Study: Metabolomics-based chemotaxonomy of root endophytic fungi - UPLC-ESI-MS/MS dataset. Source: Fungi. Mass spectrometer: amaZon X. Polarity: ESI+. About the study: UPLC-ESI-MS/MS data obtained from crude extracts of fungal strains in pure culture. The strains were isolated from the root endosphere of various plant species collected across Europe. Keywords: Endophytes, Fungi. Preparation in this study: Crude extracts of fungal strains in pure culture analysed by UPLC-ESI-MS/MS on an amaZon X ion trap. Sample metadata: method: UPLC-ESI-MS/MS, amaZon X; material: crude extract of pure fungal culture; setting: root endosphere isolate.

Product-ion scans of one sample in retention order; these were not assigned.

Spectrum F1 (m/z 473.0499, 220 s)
184.959 [39%] / 242.803 [47%] / 253.897 [46%] / 268.053 [64%] / 268.897 [66%] / 309.853 [91%] / 320.084 [57%] / 334.928 [100%] / 336.956 [92%] / 338.963 [61%] / 354.897 [65%] / 436.147 [58%] / 455.105 [47%] / 457.147 [65%]

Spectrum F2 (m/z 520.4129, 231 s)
289.992 [26%] / 299.327 [30%] / 316.959 [17%] / 336.113 [29%] / 436.085 [18%] / 436.834 [22%] / 491.303 [28%] / 499.928 [24%] / 500.194 [50%] / 500.868 [22%] / 501.335 [23%] / 502.907 [100%] / 503.134 [29%] / 504.043 [34%]

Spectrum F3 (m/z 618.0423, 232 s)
313.960 [11%] / 334.027 [100%] / 334.982 [19%] / 335.951 [27%] / 362.678 [10%] / 384.926 [10%] / 387.741 [11%] / 502.959 [13%] / 519.334 [12%] / 526.053 [13%] / 554.147 [11%] / 598.191 [17%] / 598.877 [19%] / 600.336 [19%]

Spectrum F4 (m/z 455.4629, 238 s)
155.933 [13%] / 158.044 [14%] / 191.020 [7%] / 237.869 [5%] / 267.885 [8%] / 294.990 [10%] / 323.964 [14%] / 326.974 [100%] / 327.949 [9%] / 338.116 [6%] / 351.178 [5%] / 363.042 [16%] / 437.084 [9%] / 437.975 [5%]

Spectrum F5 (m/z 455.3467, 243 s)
157.928 [36%] / 182.865 [29%] / 224.897 [27%] / 251.147 [39%] / 290.928 [55%] / 326.946 [100%] / 354.181 [36%] / 381.960 [29%] / 434.146 [28%] / 434.896 [38%] / 435.183 [29%] / 437.866 [36%] / 438.061 [33%] / 444.877 [47%]

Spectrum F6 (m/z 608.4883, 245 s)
309.955 [10%] / 421.866 [8%] / 433.709 [8%] / 475.334 [15%] / 524.710 [9%] / 526.177 [8%] / 561.117 [15%] / 561.960 [15%] / 563.943 [7%] / 571.934 [8%] / 581.496 [8%] / 590.273 [10%] / 591.185 [100%] / 592.233 [36%]

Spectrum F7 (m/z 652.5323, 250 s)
277.991 [5%] / 420.991 [5%] / 486.960 [5%] / 518.366 [5%] / 591.102 [5%] / 591.856 [5%] / 592.093 [11%] / 592.462 [6%] / 593.811 [7%] / 604.264 [10%] / 633.026 [5%] / 635.297 [100%] / 636.341 [17%] / 641.196 [7%]

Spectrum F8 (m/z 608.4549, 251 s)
297.866 [44%] / 310.014 [70%] / 350.991 [31%] / 351.865 [37%] / 365.334 [49%] / 372.928 [36%] / 444.835 [41%] / 530.991 [29%] / 548.033 [40%] / 559.179 [37%] / 588.869 [32%] / 591.252 [100%] / 592.175 [27%] / 598.569 [62%]

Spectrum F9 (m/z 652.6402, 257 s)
324.872 [37%] / 379.272 [17%] / 504.053 [23%] / 543.991 [19%] / 561.042 [21%] / 570.023 [20%] / 593.201 [62%] / 607.116 [23%] / 609.111 [51%] / 618.305 [26%] / 632.112 [20%] / 633.144 [51%] / 634.219 [29%] / 635.152 [100%]

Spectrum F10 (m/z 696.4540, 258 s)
258.022 [22%] / 335.918 [42%] / 514.429 [27%] / 572.178 [42%] / 595.886 [25%] / 597.241 [29%] / 619.178 [30%] / 634.068 [30%] / 643.428 [29%] / 649.835 [23%] / 676.211 [27%] / 679.228 [100%] / 679.423 [62%] / 680.307 [49%]

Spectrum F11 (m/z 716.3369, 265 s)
347.698 [26%] / 413.662 [21%] / 427.741 [24%] / 442.899 [41%] / 452.803 [21%] / 459.773 [23%] / 479.978 [22%] / 654.217 [22%] / 657.991 [41%] / 680.104 [42%] / 697.611 [21%] / 698.128 [100%] / 698.310 [38%] / 699.204 [40%]

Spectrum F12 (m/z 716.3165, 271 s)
420.833 [8%] / 424.718 [20%] / 486.850 [11%] / 510.441 [8%] / 547.973 [10%] / 593.135 [9%] / 596.899 [9%] / 680.136 [87%] / 681.148 [19%] / 696.011 [10%] / 697.141 [25%] / 697.287 [13%] / 698.158 [100%] / 699.150 [25%]
